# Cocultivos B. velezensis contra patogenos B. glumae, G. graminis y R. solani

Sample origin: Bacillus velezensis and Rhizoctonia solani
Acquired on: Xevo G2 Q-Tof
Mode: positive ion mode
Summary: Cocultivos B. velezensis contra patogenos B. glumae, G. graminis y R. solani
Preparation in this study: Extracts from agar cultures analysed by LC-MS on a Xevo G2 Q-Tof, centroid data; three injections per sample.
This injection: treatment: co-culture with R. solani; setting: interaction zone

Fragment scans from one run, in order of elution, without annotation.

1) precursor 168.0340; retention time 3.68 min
89.040 4
89.942 7
94.032 100
95.018 4
95.035 11
96.970 4
112.048 17
117.077 4
122.028 38
122.115 4
129.068 4
139.065 6
141.075 8
152.068 4
153.074 11
154.083 7
155.084 4
165.064 4
165.075 4

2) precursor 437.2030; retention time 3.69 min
79.060 9
114.974 9
117.070 12
118.075 6
119.091 10
151.066 16
153.078 9
155.084 6
159.997 7
161.139 9
164.094 6
195.102 13
202.081 6
209.078 8
254.100 6
267.827 6
303.117 8
308.755 7
334.102 6
335.120 7
421.184 6
437.203 100

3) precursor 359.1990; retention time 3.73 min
67.058 28
68.062 14
69.072 25
77.041 44
79.060 24
81.073 41
86.065 19
88.082 18
91.058 100
93.074 52
95.087 31
97.068 25
105.074 57
109.105 22
119.092 41
121.105 20
129.073 29
133.103 14
135.079 28
145.104 33
152.115 15
171.098 23

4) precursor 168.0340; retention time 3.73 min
71.934 4
94.032 100
94.068 4
94.910 4
95.031 15
95.067 7
98.062 6
102.049 4
104.017 5
108.002 4
112.044 9
122.026 68
122.115 4
128.063 4
139.057 5
139.091 4
165.069 4
165.958 6

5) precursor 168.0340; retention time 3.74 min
55.937 2
66.037 19
67.039 4
71.928 2
76.022 2
78.038 8
79.003 3
83.089 1
88.988 3
91.056 1
94.033 100
94.093 3
95.012 2
96.034 2
97.034 2
98.970 2
115.057 1
115.066 2
122.026 34
127.047 8
130.087 2
141.075 4

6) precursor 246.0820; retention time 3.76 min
91.055 42
94.032 8
98.050 6
105.001 7
107.064 7
115.060 10
117.074 10
120.956 14
122.028 11
124.085 15
124.099 12
132.908 100
138.971 29
148.927 9
149.908 89
150.923 25
159.086 7
167.920 10
191.054 16
206.184 20
216.094 8
233.097 11

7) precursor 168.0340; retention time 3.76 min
66.038 34
67.040 2
72.048 2
72.938 4
77.045 4
78.036 8
94.033 100
95.019 6
95.036 7
96.969 5
104.069 2
105.079 3
112.047 4
115.063 2
122.026 52
127.057 3
128.067 3
129.068 3
139.059 2
150.026 3
152.068 4
166.079 5

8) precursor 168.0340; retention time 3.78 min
77.041 4
93.062 4
94.032 100
95.014 4
95.034 24
96.034 4
96.970 4
113.968 4
116.055 5
122.025 62
123.032 8
127.063 6
128.069 5
152.065 10
163.061 4

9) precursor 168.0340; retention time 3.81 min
66.037 31
67.041 5
72.940 2
75.016 2
76.023 2
78.038 5
79.004 2
84.043 3
88.984 1
94.032 100
95.015 2
95.038 5
95.051 1
104.019 2
115.052 3
115.062 2
122.026 20
124.041 4
151.059 3
152.067 3
153.065 2
166.091 1

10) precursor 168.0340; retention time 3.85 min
71.931 3
88.980 6
94.032 100
95.015 3
96.037 3
96.962 3
96.971 3
112.042 5
113.045 10
122.031 42
127.058 12
139.048 3
139.059 11
140.033 3
140.076 3
150.049 3
151.059 4
153.076 3
165.069 3

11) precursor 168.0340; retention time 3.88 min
66.037 31
72.938 2
77.027 3
78.037 5
79.056 2
88.987 6
89.939 8
94.034 100
94.964 5
95.043 4
96.968 2
112.047 2
122.024 48
128.060 3
129.064 3
129.072 2
134.064 4
139.042 4
139.061 4
151.059 4
152.077 2
153.080 4

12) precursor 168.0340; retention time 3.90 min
51.022 1
66.038 23
67.040 1
78.037 5
80.011 1
89.072 1
92.058 2
94.031 100
94.068 2
95.020 5
95.037 8
96.966 2
115.058 1
122.029 33
123.025 1
129.074 1
139.048 4
140.060 1
146.063 5
152.066 1
153.080 3
166.069 2
